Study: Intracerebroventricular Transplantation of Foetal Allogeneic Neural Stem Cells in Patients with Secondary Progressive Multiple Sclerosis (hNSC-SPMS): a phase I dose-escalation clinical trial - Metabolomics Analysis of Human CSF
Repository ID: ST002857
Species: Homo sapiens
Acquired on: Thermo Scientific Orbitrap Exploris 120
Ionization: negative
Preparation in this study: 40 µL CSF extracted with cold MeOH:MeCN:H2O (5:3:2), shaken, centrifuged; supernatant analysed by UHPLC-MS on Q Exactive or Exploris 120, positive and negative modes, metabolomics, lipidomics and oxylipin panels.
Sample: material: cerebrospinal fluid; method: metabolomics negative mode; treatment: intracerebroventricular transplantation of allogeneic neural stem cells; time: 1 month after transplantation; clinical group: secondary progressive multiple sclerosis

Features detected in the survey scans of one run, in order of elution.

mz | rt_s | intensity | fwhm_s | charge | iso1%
87.0088 | 3 | 1.1e5 | 12 | - | -
120.0316 | 6 | 1.4e5 | 3 | - | -
93.0207 | 7 | 8.1e4 | 6 | - | -
115.0765 | 8 | 1.0e5 | 21 | - | -
93.0207 | 9 | 7.9e4 | 3 | - | -
93.0207 | 14 | 8.1e4 | 4 | - | -
93.0207 | 17 | 8.5e4 | 3 | - | -
116.9725 | 18 | 1.1e5 | 25 | - | -
120.0316 | 21 | 1.6e5 | 16 | - | -
160.9769 | 21 | 1.3e5 | 12 | - | -
120.0316 | 24 | 1.7e5 | 3 | - | -
124.0404 | 24 | 7.1e4 | 25 | - | -
160.9769 | 25 | 1.3e5 | 12 | - | -
126.9051 | 30 | 9.9e4 | 15 | - | -
112.9857 | 31 | 1.3e5 | 4 | - | -
177.9682 | 32 | 7.3e4 | 22 | - | -
325.0654 | 33 | 1.4e5 | 2 | 1 | 20
521.6429 | 33 | 8.0e4 | 3 | - | -
432.1261 | 33 | 1.1e5 | 3 | - | -
627.2072 | 33 | 9.6e4 | 3 | 2 | 47
98.9558 | 33 | 7.1e4 | 1 | - | -
87.0087 | 33 | 2.8e5 | 1 | - | -
216.8538 | 33 | 2.3e5 | 1 | - | -
403.0086 | 33 | 2.1e5 | 2 | - | -
115.0401 | 33 | 1.3e5 | 29 | - | -
302.0518 | 33 | 1.3e5 | 5 | - | -
271.0572 | 33 | 9.9e4 | 5 | - | -
285.0729 | 34 | 6.5e5 | 5 | - | -
215.5593 | 34 | 1.6e5 | 3 | - | -
294.9933 | 34 | 1.0e5 | 4 | - | -
184.9548 | 34 | 1.2e6 | 2 | 1 | 5
157.1234 | 34 | 1.1e5 | 25 | - | -
461.1460 | 34 | 8.8e4 | 3 | - | -
291.9448 | 34 | 8.3e4 | 2 | - | -
256.9395 | 34 | 8.2e4 | 2 | - | -
290.9450 | 34 | 9.3e5 | 2 | - | -
101.0244 | 34 | 3.9e5 | 4 | - | -
260.0776 | 34 | 3.5e5 | 5 | 1 | 13
401.0507 | 34 | 3.5e5 | 3 | 1 | 12
213.0016 | 34 | 3.0e5 | 2 | - | -
289.0678 | 34 | 2.3e5 | 5 | 1 | 12
185.9550 | 34 | 1.6e5 | 2 | - | -
168.9993 | 34 | 1.2e5 | 3 | - | -
307.9585 | 34 | 9.4e5 | 3 | - | -
274.9722 | 34 | 2.0e5 | 3 | - | -
314.9270 | 34 | 1.9e5 | 2 | - | -
91.0220 | 34 | 1.2e5 | 2 | - | -
405.0286 | 34 | 1.2e5 | 3 | - | -
330.9381 | 34 | 1.1e5 | 2 | - | -
279.9372 | 34 | 1.0e5 | 4 | - | -
140.9650 | 34 | 9.9e4 | 3 | - | -
404.9286 | 34 | 9.2e4 | 2 | - | -
272.9344 | 34 | 8.9e4 | 2 | - | -
258.9946 | 34 | 8.3e4 | 2 | - | -
358.5369 | 34 | 7.8e4 | 2 | - | -
249.9384 | 34 | 7.5e4 | 2 | - | -
196.8853 | 35 | 4.0e5 | 2 | - | -
206.9426 | 35 | 1.3e5 | 2 | - | -
439.9633 | 35 | 1.2e5 | 2 | 1 | 26
115.0765 | 35 | 1.1e5 | 10 | - | -
289.9910 | 35 | 9.8e4 | 3 | - | -
312.9532 | 35 | 9.5e4 | 3 | - | -
118.9447 | 35 | 8.5e4 | 2 | - | -
118.9421 | 35 | 8.1e4 | 2 | - | -
257.9304 | 35 | 7.8e4 | 2 | - | -
182.9602 | 35 | 7.7e4 | 2 | - | -
174.9546 | 35 | 7.5e4 | 3 | - | -
130.9649 | 35 | 7.0e4 | 2 | - | -
316.9224 | 35 | 6.8e4 | 2 | - | -
244.9979 | 35 | 6.5e4 | 3 | - | -
292.9449 | 35 | 1.2e6 | 2 | 1 | 7
435.0450 | 35 | 6.0e5 | 4 | - | -
85.0296 | 35 | 2.9e5 | 2 | - | -
440.9617 | 35 | 2.9e5 | 2 | 1 | 13
494.8861 | 35 | 1.9e5 | 2 | 1 | 31
254.9493 | 35 | 1.3e5 | 3 | - | -
460.9485 | 35 | 1.2e5 | 2 | - | -
171.1027 | 35 | 1.2e5 | 30 | - | -
348.8995 | 35 | 1.1e5 | 2 | - | -
368.8841 | 35 | 9.4e4 | 2 | - | -
296.9379 | 35 | 8.9e4 | 2 | - | -
551.0301 | 35 | 7.8e4 | 2 | - | -
400.8265 | 35 | 6.5e4 | 1 | - | -
247.4381 | 35 | 6.3e4 | 2 | - | -
344.9067 | 35 | 1.1e6 | 2 | 1 | 6
438.9665 | 35 | 6.7e5 | 2 | - | -
247.9372 | 35 | 4.8e5 | 2 | - | -
328.9426 | 35 | 3.4e5 | 2 | 1 | 9
310.9534 | 35 | 2.9e5 | 2 | - | -
273.0103 | 35 | 2.7e5 | 3 | - | -
203.9474 | 35 | 2.6e5 | 3 | - | -
293.9428 | 35 | 2.4e5 | 3 | - | -
250.9324 | 35 | 2.1e5 | 2 | - | -
240.8958 | 35 | 1.9e5 | 2 | - | -
116.9492 | 35 | 1.8e5 | 3 | - | -
160.9391 | 35 | 1.4e5 | 3 | - | -
345.9046 | 35 | 1.2e5 | 2 | 1 | 20
242.8913 | 35 | 1.2e5 | 1 | - | -
178.9507 | 35 | 1.1e5 | 2 | - | -
464.8563 | 35 | 9.3e4 | 2 | - | -
124.0404 | 35 | 9.1e4 | 8 | - | -
425.0029 | 35 | 7.6e4 | 2 | - | -
594.8491 | 35 | 7.4e4 | 2 | - | -
538.9291 | 35 | 7.2e4 | 3 | - | -
288.9875 | 35 | 1.2e6 | 3 | - | -
310.9691 | 35 | 3.9e5 | 3 | - | -
442.8743 | 35 | 3.2e5 | 2 | - | -
536.9339 | 35 | 2.6e5 | 2 | - | -
366.8887 | 35 | 2.2e5 | 2 | - | -
326.9342 | 35 | 1.8e5 | 3 | - | -
68.0142 | 35 | 1.7e5 | 2 | - | -
444.8698 | 35 | 1.6e5 | 2 | - | -
158.9598 | 35 | 1.3e5 | 2 | - | -
420.9938 | 35 | 1.3e5 | 3 | - | -
97.9595 | 35 | 1.3e5 | 4 | - | -
304.9410 | 35 | 1.2e5 | 3 | - | -
88.9543 | 35 | 9.1e4 | 2 | - | -
592.8535 | 35 | 9.0e4 | 2 | - | -
132.9441 | 35 | 7.9e4 | 2 | - | -
558.9158 | 35 | 7.6e4 | 2 | - | -
476.9134 | 35 | 7.1e4 | 2 | - | -
424.9015 | 35 | 6.9e4 | 3 | - | -
189.4947 | 35 | 6.3e4 | 2 | - | -
194.9275 | 36 | 1.5e6 | 3 | - | -
216.9094 | 36 | 4.3e5 | 4 | - | -
406.9923 | 36 | 2.0e5 | 2 | - | -
304.8981 | 36 | 1.8e5 | 1 | - | -
115.0513 | 36 | 1.3e5 | 10 | - | -
121.0295 | 36 | 9.4e4 | 19 | - | -
250.9757 | 36 | 9.0e4 | 2 | - | -
348.8145 | 36 | 8.3e4 | 2 | - | -
136.8917 | 36 | 1.3e6 | 2 | - | -
98.9559 | 36 | 5.4e5 | 4 | - | -
135.8948 | 36 | 4.9e5 | 3 | - | -
264.9433 | 36 | 4.1e5 | 2 | - | -
254.9816 | 36 | 3.8e5 | 5 | - | -
264.9056 | 36 | 2.8e5 | 4 | - | -
132.9002 | 36 | 2.1e5 | 3 | - | -
196.9231 | 36 | 1.3e5 | 2 | - | -
137.8918 | 36 | 1.0e5 | 3 | - | -
98.9667 | 36 | 8.4e4 | 2 | - | -
195.0509 | 36 | 1.1e6 | 1 | - | -
237.0074 | 36 | 7.8e5 | 5 | 1 | 11
161.0456 | 36 | 6.1e5 | 6 | - | -
174.0409 | 36 | 3.1e5 | 3 | - | -
179.9030 | 36 | 1.9e5 | 4 | - | -
266.9404 | 36 | 1.7e5 | 3 | - | -
242.0670 | 36 | 1.5e5 | 6 | - | -
192.9583 | 36 | 1.4e5 | 2 | - | -
130.0227 | 36 | 1.2e5 | 3 | - | -
261.0727 | 36 | 1.0e5 | 2 | - | -
330.8419 | 36 | 7.9e4 | 2 | - | -
236.0235 | 36 | 7.8e4 | 4 | - | -
448.7624 | 36 | 7.1e4 | 1 | - | -
170.9113 | 36 | 6.5e4 | 1 | - | -
178.9051 | 37 | 7.3e5 | 4 | - | -
188.8565 | 37 | 6.8e5 | 2 | - | -
283.9140 | 37 | 4.8e5 | 4 | - | -
154.9188 | 37 | 3.7e5 | 3 | - | -
180.9004 | 37 | 2.7e5 | 4 | - | -
133.0143 | 37 | 2.6e5 | 4 | - | -
208.8574 | 37 | 2.4e5 | 3 | - | -
248.0235 | 37 | 2.3e5 | 3 | - | -
210.0286 | 37 | 2.3e5 | 4 | - | -
482.1611 | 37 | 1.7e5 | 5 | - | -
259.0225 | 37 | 1.6e5 | 4 | - | -
293.0450 | 37 | 1.4e5 | 4 | - | -
264.9520 | 37 | 1.2e5 | 4 | - | -
207.0146 | 37 | 1.2e5 | 1 | - | -
170.8837 | 37 | 1.2e5 | 3 | - | -
268.8511 | 37 | 1.1e5 | 2 | - | -
158.9392 | 37 | 1.0e5 | 3 | - | -
98.9644 | 37 | 9.9e4 | 4 | - | -
217.0161 | 37 | 9.5e4 | 2 | - | -
638.1250 | 37 | 6.8e4 | 2 | - | -
174.0125 | 37 | 4.4e5 | 4 | - | -
208.9859 | 37 | 2.6e5 | 2 | - | -
599.1942 | 37 | 2.4e5 | 5 | - | -
145.0143 | 37 | 2.0e5 | 3 | - | -
294.7086 | 37 | 1.4e5 | 2 | - | -
168.9142 | 37 | 1.2e5 | 1 | - | -
182.8976 | 37 | 1.2e5 | 3 | - | -
268.8981 | 37 | 8.2e4 | 2 | - | -
367.2435 | 37 | 6.4e4 | 3 | - | -
85.0294 | 37 | 7.4e5 | 1 | - | -
211.0014 | 37 | 3.4e5 | 4 | - | -
242.9913 | 37 | 2.7e5 | 2 | - | -
128.0353 | 37 | 2.0e5 | 2 | - | -
266.9015 | 37 | 1.9e5 | 3 | - | -
117.0194 | 37 | 1.9e5 | 4 | - | -
285.9112 | 37 | 1.8e5 | 4 | - | -
156.9158 | 37 | 1.6e5 | 3 | - | -
355.0882 | 37 | 1.4e5 | 3 | - | -
289.1154 | 37 | 1.3e5 | 4 | - | -
275.1249 | 37 | 1.1e5 | 2 | - | -
199.0192 | 37 | 9.5e4 | 2 | - | -
154.9062 | 37 | 9.0e4 | 2 | - | -
152.9367 | 37 | 7.3e4 | 2 | - | -
286.9088 | 37 | 6.0e5 | 4 | - | -
267.0722 | 37 | 5.3e5 | 3 | - | -
499.0897 | 37 | 4.7e5 | 4 | - | -
132.9368 | 37 | 3.2e5 | 2 | - | -
206.8605 | 37 | 3.2e5 | 3 | - | -
645.1302 | 37 | 3.0e5 | 3 | 1 | 39
209.0302 | 37 | 2.7e5 | 3 | - | -
558.1674 | 37 | 2.6e5 | 3 | - | -
231.0986 | 37 | 2.3e5 | 3 | - | -
180.9024 | 37 | 1.9e5 | 4 | - | -
228.9935 | 37 | 1.8e5 | 2 | - | -
204.0336 | 37 | 1.4e5 | 3 | - | -
302.0993 | 37 | 1.2e5 | 3 | - | -
220.9157 | 37 | 1.1e5 | 3 | - | -
225.0616 | 37 | 1.0e5 | 3 | - | -
303.9432 | 37 | 1.0e5 | 3 | - | -
574.1092 | 37 | 9.8e4 | 3 | - | -
274.1045 | 38 | 1.1e6 | 3 | 1 | 9
147.0299 | 38 | 8.3e5 | 3 | - | -
179.0561 | 38 | 7.0e5 | 2 | - | -
202.0722 | 38 | 5.9e5 | 3 | - | -
197.8080 | 38 | 3.7e5 | 3 | - | -
193.0352 | 38 | 3.3e5 | 2 | - | -
130.9986 | 38 | 3.2e5 | 3 | - | -
72.9431 | 38 | 3.1e5 | 2 | - | -
189.0041 | 38 | 2.6e5 | 3 | - | -
137.0342 | 38 | 2.3e5 | 2 | - | -
116.0070 | 38 | 2.1e5 | 3 | - | -
154.9986 | 38 | 1.9e5 | 3 | - | -
99.0088 | 38 | 1.8e5 | 3 | - | -
396.1147 | 38 | 1.8e5 | 2 | - | -
353.0595 | 38 | 1.6e5 | 2 | - | -
78.9591 | 38 | 1.6e5 | 4 | - | -
189.0405 | 38 | 1.5e5 | 2 | - | -
292.7122 | 38 | 1.4e5 | 3 | - | -
288.7784 | 38 | 1.3e5 | 3 | - | -
303.9797 | 38 | 1.2e5 | 2 | - | -
290.7156 | 38 | 9.9e4 | 2 | - | -
339.9196 | 38 | 9.4e4 | 2 | - | -
264.0548 | 38 | 8.9e4 | 2 | - | -
632.2043 | 38 | 7.1e4 | 2 | - | -
205.0353 | 38 | 5.4e5 | 3 | - | -
226.9964 | 38 | 5.2e5 | 2 | - | -
96.9697 | 38 | 5.0e5 | 4 | - | -
333.0593 | 38 | 4.1e5 | 3 | - | -
481.6595 | 38 | 4.0e5 | 5 | - | -
146.0459 | 38 | 2.5e5 | 2 | - | -
230.0670 | 38 | 2.2e5 | 3 | - | -
193.9790 | 38 | 2.1e5 | 2 | - | -
197.0222 | 38 | 2.0e5 | 4 | - | -
188.0564 | 38 | 1.8e5 | 3 | - | -
174.0171 | 38 | 1.3e5 | 3 | - | -
199.8050 | 38 | 1.2e5 | 3 | - | -
245.1142 | 38 | 1.1e5 | 2 | - | -
171.0065 | 38 | 1.4e6 | 3 | - | -
167.8344 | 38 | 9.0e5 | 4 | - | -
75.0088 | 38 | 5.8e5 | 3 | - | -
241.0119 | 38 | 5.1e5 | 3 | - | -
80.9749 | 38 | 3.9e5 | 4 | - | -
195.9761 | 38 | 3.9e5 | 2 | - | -
836.6749 | 38 | 3.0e5 | 1 | - | -
197.9732 | 38 | 2.6e5 | 2 | - | -
195.8109 | 38 | 2.5e5 | 3 | - | -
88.9880 | 38 | 2.2e5 | 3 | - | -
82.9719 | 38 | 2.2e5 | 3 | - | -
329.4829 | 38 | 1.9e5 | 2 | - | -
694.0016 | 38 | 1.9e5 | 2 | - | -
330.4814 | 38 | 1.8e5 | 2 | - | -
785.0033 | 38 | 1.7e5 | 2 | - | -
89.9697 | 38 | 1.6e5 | 3 | - | -
515.9925 | 38 | 1.5e5 | 2 | - | -
696.6642 | 38 | 1.3e5 | 1 | - | -
153.8686 | 38 | 1.3e5 | 3 | - | -
301.9826 | 38 | 1.0e5 | 2 | - | -
623.9956 | 38 | 1.0e5 | 2 | - | -
296.7052 | 38 | 9.1e4 | 3 | - | -
571.1116 | 38 | 4.9e5 | 4 | 1 | 46
140.9759 | 38 | 4.5e5 | 2 | - | -
149.0456 | 38 | 4.2e5 | 3 | - | -
142.9729 | 38 | 4.2e5 | 2 | - | -
838.0069 | 38 | 3.3e5 | 2 | - | -
87.9726 | 38 | 2.4e5 | 2 | - | -
695.3326 | 38 | 2.4e5 | 2 | - | -
840.0014 | 38 | 2.3e5 | 1 | - | -
695.9980 | 38 | 2.2e5 | 2 | - | -
98.9669 | 38 | 1.9e5 | 2 | - | -
337.0778 | 38 | 1.5e5 | 2 | - | -
344.0754 | 38 | 1.4e5 | 2 | - | -
693.3359 | 38 | 1.4e5 | 2 | - | -
169.8317 | 38 | 1.4e5 | 3 | - | -
132.0303 | 38 | 1.3e5 | 2 | - | -
497.6598 | 38 | 1.2e5 | 1 | - | -
290.0881 | 38 | 1.2e5 | 4 | - | -
123.9493 | 38 | 1.2e5 | 2 | - | -
254.0782 | 38 | 1.1e5 | 3 | - | -
105.0194 | 39 | 9.1e5 | 3 | - | -
497.0928 | 39 | 7.1e5 | 4 | 1 | 35
296.0381 | 39 | 4.1e5 | 1 | - | -
170.8294 | 39 | 4.0e5 | 2 | - | -
70.9461 | 39 | 3.8e5 | 3 | - | -
837.3408 | 39 | 3.2e5 | 2 | - | -
365.2464 | 39 | 2.6e5 | 4 | - | -
836.0100 | 39 | 2.4e5 | 2 | - | -
170.8322 | 39 | 2.1e5 | 2 | - | -
248.9789 | 39 | 2.1e5 | 1 | - | -
647.1276 | 39 | 2.0e5 | 3 | - | -
694.6665 | 39 | 2.0e5 | 2 | - | -
259.0129 | 39 | 1.9e5 | 3 | - | -
462.9895 | 39 | 1.9e5 | 2 | - | -
838.6708 | 39 | 1.9e5 | 1 | - | -
551.9940 | 39 | 1.3e5 | 2 | - | -
307.1147 | 39 | 1.0e5 | 3 | - | -
409.9859 | 39 | 8.1e4 | 2 | - | -
148.8639 | 39 | 1.4e6 | 1 | - | -
248.9657 | 39 | 4.8e5 | 1 | - | -
180.8596 | 39 | 1.3e5 | 2 | - | -
204.8253 | 39 | 9.3e5 | 1 | - | -
120.0316 | 39 | 2.5e5 | 15 | - | -
160.8421 | 39 | 1.9e5 | 3 | - | -
184.9442 | 40 | 5.6e5 | 1 | - | -
246.8064 | 40 | 2.3e5 | 1 | - | -
674.5118 | 40 | 1.5e6 | 1 | - | -
706.4861 | 40 | 1.2e6 | 1 | - | -
508.6235 | 40 | 1.2e6 | 1 | - | -
682.4996 | 40 | 1.2e6 | 1 | - | -
624.5406 | 40 | 1.1e6 | 1 | - | -
825.3990 | 40 | 1.1e6 | 1 | - | -
332.7508 | 40 | 1.1e6 | 1 | - | -
390.7093 | 40 | 1.0e6 | 1 | - | -
850.3845 | 40 | 9.4e5 | 1 | - | -
510.6199 | 40 | 5.2e5 | 1 | - | -
788.4313 | 40 | 4.2e5 | 1 | - | -
766.4421 | 40 | 1.3e6 | 1 | - | -
626.5372 | 40 | 1.3e6 | 1 | - | -
856.3750 | 40 | 1.2e6 | 1 | - | -
802.4104 | 40 | 1.1e6 | 1 | - | -
520.6038 | 40 | 6.0e5 | 1 | - | -
232.9834 | 40 | 5.7e5 | 1 | - | -
192.9885 | 40 | 4.2e5 | 1 | - | -
400.6921 | 40 | 4.1e5 | 1 | - | -
218.8741 | 40 | 1.5e6 | 1 | - | -
206.9387 | 40 | 9.2e5 | 1 | - | -
318.9378 | 40 | 5.9e5 | 1 | - | -
108.9020 | 40 | 3.6e5 | 1 | - | -
205.0175 | 41 | 6.8e5 | 1 | - | -
128.0354 | 41 | 5.8e5 | 1 | - | -
262.9762 | 41 | 4.4e5 | 2 | - | -
320.9350 | 41 | 4.3e5 | 1 | - | -
124.9914 | 41 | 4.0e5 | 1 | - | -
416.9536 | 41 | 1.5e6 | 1 | - | -
213.0171 | 41 | 1.4e6 | 1 | - | -
432.9661 | 41 | 1.3e6 | 1 | - | -
594.9752 | 41 | 1.2e6 | 1 | - | -
498.9566 | 41 | 1.0e6 | 1 | - | -
177.0405 | 41 | 8.8e5 | 2 | - | -
219.0455 | 41 | 6.0e5 | 1 | - | -
267.0722 | 41 | 5.6e5 | 1 | - | -
80.9169 | 41 | 5.2e5 | 16 | - | -
426.9824 | 41 | 4.8e5 | 2 | - | -
567.0270 | 41 | 3.9e5 | 1 | - | -
186.0385 | 41 | 3.0e5 | 1 | - | -
701.0228 | 41 | 1.5e6 | 1 | 1 | 17
213.0493 | 41 | 1.1e6 | 1 | - | -
431.0523 | 41 | 8.0e5 | 1 | - | -
143.0212 | 41 | 8.0e5 | 9 | - | -
403.0001 | 41 | 7.8e5 | 8 | - | -
687.0071 | 41 | 7.5e5 | 1 | - | -
391.0712 | 41 | 7.5e5 | 1 | - | -
403.0835 | 41 | 6.8e5 | 1 | - | -
309.0681 | 41 | 6.6e5 | 2 | - | -
344.9792 | 41 | 6.5e5 | 1 | - | -
130.0510 | 41 | 6.4e5 | 1 | - | -
343.0622 | 41 | 6.0e5 | 1 | - | -
797.0409 | 41 | 5.9e5 | 1 | - | -
473.0743 | 41 | 5.8e5 | 1 | - | -
200.0541 | 41 | 5.2e5 | 1 | - | -
402.9743 | 41 | 5.1e5 | 1 | - | -
567.0064 | 41 | 5.0e5 | 2 | - | -
508.9855 | 41 | 4.8e5 | 1 | - | -
307.0647 | 41 | 4.4e5 | 1 | - | -
298.1145 | 41 | 4.4e5 | 1 | - | -
197.0667 | 41 | 4.4e5 | 1 | - | -
125.0244 | 41 | 4.1e5 | 1 | - | -
484.9775 | 41 | 3.5e5 | 2 | - | -
649.0302 | 41 | 3.4e5 | 4 | - | -
888.9909 | 41 | 2.9e5 | 1 | - | -
388.9585 | 41 | 2.9e5 | 5 | - | -
590.9886 | 41 | 2.8e5 | 5 | - | -
88.0404 | 41 | 1.5e6 | 1 | - | -
212.0653 | 41 | 1.5e6 | 1 | - | -
153.0169 | 41 | 1.2e6 | 2 | - | -
605.0042 | 41 | 1.0e6 | 1 | - | -
130.0622 | 41 | 9.0e5 | 1 | - | -
325.1253 | 41 | 8.5e5 | 1 | - | -
118.0510 | 41 | 6.6e5 | 2 | - | -
485.0033 | 41 | 6.2e5 | 1 | - | -
821.0027 | 41 | 6.2e5 | 1 | - | -
211.0823 | 41 | 4.7e5 | 1 | - | -
620.0234 | 41 | 3.9e5 | 1 | - | -
470.9876 | 41 | 3.6e5 | 2 | - | -
170.0435 | 41 | 2.9e5 | 1 | - | -
637.0805 | 41 | 2.4e5 | 1 | - | -
